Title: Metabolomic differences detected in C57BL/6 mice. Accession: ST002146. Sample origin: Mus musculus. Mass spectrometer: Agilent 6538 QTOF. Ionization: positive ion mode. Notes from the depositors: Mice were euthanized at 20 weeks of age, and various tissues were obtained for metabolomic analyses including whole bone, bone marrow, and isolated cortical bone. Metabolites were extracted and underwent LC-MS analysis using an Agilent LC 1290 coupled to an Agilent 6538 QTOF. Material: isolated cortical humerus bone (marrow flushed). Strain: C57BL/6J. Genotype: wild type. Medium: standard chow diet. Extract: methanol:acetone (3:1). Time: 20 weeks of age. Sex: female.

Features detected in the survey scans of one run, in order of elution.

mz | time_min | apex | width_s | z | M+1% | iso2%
155.900 | 10.61 | 1.4e3 | 64 | - | - | -
143.995 | 10.63 | 3.2e3 | 49 | - | - | -
172.861 | 10.65 | 1.6e3 | 7 | - | - | -
126.961 | 10.67 | 4.1e3 | 26 | - | - | -
108.961 | 10.70 | 4.1e3 | 11 | - | - | -
193.923 | 10.70 | 4.0e3 | 63 | - | - | -
1221.978 | 10.70 | 1.5e3 | 207 | - | - | -
139.104 | 10.72 | 2.2e3 | 30 | - | - | -
213.886 | 10.72 | 2.0e3 | 33 | - | - | -
114.088 | 10.72 | 1.4e3 | 12 | - | - | -
243.888 | 10.74 | 1.5e3 | 18 | - | - | -
288.918 | 10.74 | 1.4e3 | 102 | - | - | -
116.951 | 10.74 | 1.4e3 | 8 | - | - | -
141.953 | 10.76 | 3.1e3 | 27 | - | - | -
193.928 | 10.76 | 3.0e3 | 18 | - | - | -
214.136 | 10.76 | 1.5e3 | 34 | - | - | -
156.887 | 10.79 | 6.7e3 | 282 | - | - | -
111.943 | 10.83 | 3.1e3 | 8 | - | - | -
241.877 | 10.83 | 2.1e3 | 59 | - | - | -
305.154 | 10.86 | 1.7e3 | 76 | - | - | -
262.918 | 10.86 | 1.4e3 | 38 | - | - | -
217.103 | 10.88 | 4.8e3 | 94 | - | - | -
126.957 | 10.90 | 3.5e3 | 14 | - | - | -
102.127 | 10.90 | 1.8e3 | 12 | - | - | -
250.878 | 10.90 | 1.4e3 | 31 | - | - | -
146.077 | 10.95 | 1.6e3 | 86 | - | - | -
125.984 | 10.97 | 2.2e3 | 14 | - | - | -
166.128 | 10.99 | 2.0e3 | 20 | - | - | -
289.155 | 10.99 | 1.4e3 | 19 | - | - | -
241.125 | 11.01 | 1.7e3 | 16 | - | - | -
139.100 | 11.04 | 1.8e3 | 14 | - | - | -
200.852 | 11.06 | 1.6e3 | 29 | - | - | -
141.957 | 11.08 | 3.5e3 | 12 | - | - | -
143.991 | 11.11 | 2.6e3 | 19 | - | - | -
248.893 | 11.11 | 1.9e3 | 128 | - | - | -
204.884 | 11.11 | 1.7e3 | 27 | - | - | -
170.069 | 11.15 | 9.2e3 | 12 | - | - | -
229.085 | 11.15 | 8.3e3 | 10 | - | - | -
126.023 | 11.15 | 5.4e3 | 10 | - | - | -
285.276 | 11.15 | 1.9e3 | 65 | - | - | -
198.125 | 11.15 | 1.8e3 | 29 | - | - | -
457.164 | 11.15 | 1.7e3 | 14 | - | - | -
116.928 | 11.15 | 1.6e3 | 19 | - | - | -
479.142 | 11.15 | 1.4e3 | 12 | - | - | -
228.076 | 11.15 | 1.4e3 | 7 | - | - | -
230.092 | 11.17 | 2.5e3 | 11 | - | - | -
102.053 | 11.20 | 2.0e3 | 29 | - | - | -
132.071 | 11.22 | 1.9e3 | 10 | - | - | -
162.916 | 11.22 | 1.8e3 | 15 | - | - | -
111.943 | 11.24 | 2.8e3 | 20 | - | - | -
128.960 | 11.24 | 1.8e3 | 14 | - | - | -
157.886 | 11.24 | 1.5e3 | 8 | - | - | -
134.887 | 11.29 | 3.6e3 | 12 | - | - | -
120.964 | 11.33 | 3.8e3 | 23 | - | - | -
114.955 | 11.38 | 2.9e3 | 50 | - | - | -
115.956 | 11.38 | 2.8e3 | 52 | - | - | -
245.095 | 11.38 | 1.8e3 | 15 | - | - | -
262.918 | 11.38 | 1.5e3 | 20 | - | - | -
126.961 | 11.40 | 3.3e3 | 33 | - | - | -
108.957 | 11.42 | 3.9e3 | 108 | - | - | -
250.873 | 11.45 | 1.5e3 | 38 | - | - | -
184.883 | 11.47 | 4.0e3 | 170 | - | - | -
204.884 | 11.49 | 1.7e3 | 31 | - | - | -
128.960 | 11.51 | 1.4e3 | 18 | - | - | -
134.891 | 11.54 | 3.5e3 | 23 | - | - | -
123.962 | 11.54 | 3.4e3 | 8 | - | - | -
120.968 | 11.54 | 3.1e3 | 7 | - | - | -
289.155 | 11.54 | 1.4e3 | 34 | - | - | -
226.152 | 11.58 | 1.4e3 | 108 | - | - | -
217.097 | 11.60 | 4.1e3 | 10 | - | - | -
1559.910 | 11.60 | 1.8e3 | 514 | - | - | -
130.155 | 11.63 | 2.0e3 | 40 | - | - | -
143.995 | 11.65 | 3.5e3 | 37 | - | - | -
172.089 | 11.65 | 1.7e3 | 15 | - | - | -
108.961 | 11.70 | 3.2e3 | 23 | - | - | -
285.271 | 11.72 | 1.9e3 | 45 | - | - | -
301.134 | 11.72 | 1.6e3 | 106 | - | - | -
161.101 | 11.72 | 1.4e3 | 33 | - | - | -
111.940 | 11.74 | 2.3e3 | 11 | - | - | -
217.103 | 11.76 | 4.7e3 | 15 | - | - | -
128.960 | 11.79 | 1.5e3 | 14 | - | - | -
243.888 | 11.79 | 1.5e3 | 33 | - | - | -
125.984 | 11.81 | 2.3e3 | 87 | - | - | -
132.075 | 11.81 | 2.0e3 | 14 | - | - | -
137.102 | 11.83 | 3.7e3 | 18 | - | - | -
193.923 | 11.85 | 2.8e3 | 50 | - | - | -
110.941 | 11.88 | 2.5e3 | 136 | - | - | -
178.884 | 11.90 | 1.3e3 | 25 | - | - | -
123.962 | 11.92 | 3.2e3 | 18 | - | - | -
285.276 | 11.92 | 2.4e3 | 10 | - | - | -
214.136 | 11.92 | 1.5e3 | 20 | - | - | -
158.959 | 11.95 | 1.4e3 | 7 | - | - | -
217.103 | 12.04 | 4.3e3 | 12 | 1 | 15 | -
126.965 | 12.06 | 2.8e3 | 23 | - | - | -
172.861 | 12.06 | 1.7e3 | 8 | - | - | -
204.884 | 12.06 | 1.5e3 | 61 | - | - | -
116.069 | 12.06 | 1.4e3 | 34 | - | - | -
166.133 | 12.10 | 1.6e3 | 12 | - | - | -
262.918 | 12.10 | 1.4e3 | 37 | - | - | -
241.882 | 12.13 | 1.3e3 | 11 | - | - | -
